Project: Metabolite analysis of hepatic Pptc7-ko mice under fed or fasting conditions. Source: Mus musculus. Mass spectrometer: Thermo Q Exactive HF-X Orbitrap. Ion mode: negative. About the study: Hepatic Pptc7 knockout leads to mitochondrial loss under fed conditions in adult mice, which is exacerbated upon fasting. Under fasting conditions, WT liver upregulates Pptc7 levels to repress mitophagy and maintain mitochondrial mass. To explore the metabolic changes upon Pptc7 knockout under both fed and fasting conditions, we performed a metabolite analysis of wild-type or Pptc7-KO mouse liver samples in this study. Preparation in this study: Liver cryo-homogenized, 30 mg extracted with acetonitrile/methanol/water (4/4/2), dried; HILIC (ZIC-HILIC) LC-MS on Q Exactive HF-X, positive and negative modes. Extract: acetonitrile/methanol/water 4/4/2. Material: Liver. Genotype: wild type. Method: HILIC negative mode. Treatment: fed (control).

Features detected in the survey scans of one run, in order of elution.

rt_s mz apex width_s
234 210.103 2.4e6 13
235 135.970 2.7e6 20
235 150.904 1.5e6 3
235 151.144 1.3e6 3
235 91.029 1.1e6 4
235 125.899 5.5e5 8
237 117.055 1.4e6 24
240 407.280 2.5e6 14
241 124.001 2.2e6 15
242 85.003 2.4e6 24
242 91.029 1.2e6 11
242 111.008 1.2e6 16
242 129.018 2.0e6 5
242 116.024 1.8e6 33
242 151.058 6.5e5 14
244 99.008 1.6e6 15
244 122.975 1.3e6 54
245 214.021 2.7e6 27
245 325.041 2.4e6 21
245 108.019 1.9e6 14
246 152.022 2.0e6 25
250 91.029 1.2e6 3
252 229.007 5.6e5 28
255 135.970 2.8e6 11
256 172.097 2.6e6 61
256 206.082 1.2e6 57
256 91.029 1.2e6 9
256 123.901 1.3e6 19
259 479.009 7.0e5 22
260 124.001 2.2e6 10
261 91.029 1.2e6 4
262 93.008 1.5e6 75
262 116.024 1.8e6 8
262 228.511 1.2e6 31
263 516.288 4.1e6 46
263 233.154 7.9e5 3
263 515.035 7.6e5 3
263 155.125 6.8e5 3
263 141.124 6.5e5 3
263 165.018 6.1e5 41
263 147.080 5.8e5 3
264 135.970 2.9e6 16
265 138.055 1.0e6 47
266 87.008 1.7e6 159
266 131.034 1.3e6 48
269 101.023 1.5e6 99
269 91.029 1.2e6 13
269 599.262 7.9e5 23
269 208.028 6.6e5 23
270 87.044 1.5e6 49
270 365.267 6.3e5 125
271 159.065 8.8e5 35
271 116.024 1.7e6 11
273 85.999 1.1e6 307
277 135.970 2.7e6 10
277 102.019 1.3e6 198
277 199.027 5.7e5 41
277 111.008 3.7e6 24
277 104.042 1.4e6 26
279 116.024 1.8e6 5
279 91.029 1.1e6 3
279 277.005 8.6e5 43
280 188.017 1.7e6 56
281 185.042 1.6e6 61
281 91.029 1.0e6 3
282 328.963 1.2e6 119
283 169.849 2.2e6 29
283 224.762 7.2e5 28
283 250.986 6.5e5 34
284 222.764 8.6e5 29
284 120.995 6.7e5 65
285 188.985 5.9e5 74
286 171.847 6.9e5 28
286 91.029 1.1e6 6
287 252.935 2.9e6 23
287 80.930 6.6e5 15
287 78.931 5.8e5 10
288 163.896 2.2e6 22
288 254.882 7.2e5 16
288 252.884 7.1e5 18
288 80.868 2.1e6 14
288 78.872 1.9e6 9
288 80.962 1.5e6 12
288 78.963 1.3e6 12
288 154.875 7.3e5 15
288 80.902 6.5e5 17
288 80.964 6.5e5 12
288 140.907 6.5e5 29
288 102.971 5.7e5 26
290 165.894 2.2e6 22
290 167.851 1.5e6 28
290 160.921 5.7e5 19
292 85.003 2.2e6 21
292 78.905 5.8e5 17
294 84.950 3.4e6 19
294 91.029 1.0e6 2
295 71.013 3.5e6 44
296 295.067 1.3e6 43
297 116.933 1.7e6 29
297 91.029 1.2e6 6
298 112.987 4.9e6 88
298 181.011 6.4e5 45
299 111.008 5.3e6 70
299 277.056 5.6e5 38
300 233.030 4.3e6 158
300 284.974 6.7e5 43
300 135.970 2.7e6 16
300 347.025 1.8e6 43
300 85.028 1.2e6 71
302 208.064 2.6e6 21
302 145.013 1.9e6 82
303 312.112 3.7e6 20
303 91.029 1.1e6 4
303 83.013 1.1e6 58
305 174.011 7.2e5 46
308 255.012 9.1e5 51
308 85.003 2.1e6 8
308 337.077 7.1e5 26
309 516.288 2.5e6 13
309 116.024 1.9e6 34
309 267.108 6.2e5 22
313 85.003 2.0e6 3
313 216.014 5.7e5 62
314 71.013 2.8e6 3
315 91.029 1.3e6 7
316 199.037 8.7e5 20
317 126.904 6.9e5 282
317 85.003 2.2e6 13
318 206.066 3.1e6 21
318 226.056 1.8e6 20
318 119.975 1.8e6 95
318 106.980 7.2e5 50
319 301.005 3.6e6 25
319 168.021 6.1e5 37
319 419.301 5.9e5 11
319 248.020 5.5e5 38
320 168.013 3.3e6 40
320 224.085 2.8e6 23
320 91.029 1.3e6 4
320 250.995 7.6e5 39
320 79.956 7.5e5 49
322 167.016 6.3e5 25
323 165.878 6.7e5 8
323 166.154 6.5e5 8
325 167.020 3.4e6 40
327 116.024 1.8e6 10
328 71.013 2.2e6 3
328 91.029 1.2e6 7
331 135.970 2.9e6 12
331 71.013 2.5e6 12
331 116.933 1.7e6 5
333 116.024 1.7e6 3
335 91.029 1.2e6 8
335 85.003 2.2e6 13
335 178.050 1.5e6 82
336 116.933 1.6e6 4
338 365.233 6.6e5 54
338 513.525 7.5e5 5
338 232.693 6.2e5 3
341 116.933 1.7e6 5
341 84.950 3.8e6 58
342 91.029 1.3e6 10
342 244.897 3.4e6 87
343 135.970 2.9e6 11
343 71.013 2.1e6 10
347 85.003 2.1e6 8
349 135.970 2.9e6 3
349 177.040 1.5e6 20
351 215.023 1.2e6 45
352 135.970 2.7e6 5
352 91.029 1.1e6 4
353 116.024 1.8e6 3
355 91.029 1.1e6 5
357 116.024 1.9e6 10
360 135.970 2.8e6 6
360 85.003 2.3e6 11
360 116.933 1.6e6 10
362 746.513 1.4e6 21
363 125.899 6.0e5 64
364 116.933 1.7e6 15
364 162.981 2.4e6 327
364 162.939 1.3e6 272
364 91.029 1.2e6 12
365 116.927 3.1e6 3
365 116.024 1.9e6 8
367 748.527 7.4e5 33
367 750.543 5.6e5 27
367 116.927 3.0e6 4
367 85.003 2.1e6 5
367 159.964 6.6e5 258
367 598.292 5.6e5 34
368 93.008 1.3e6 17
371 116.927 3.3e6 3
371 84.950 3.3e6 2
372 597.291 2.4e6 57
372 722.513 1.7e6 21
373 84.950 3.7e6 5
373 723.478 6.5e5 28
373 678.291 6.0e5 47
374 91.029 1.3e6 6
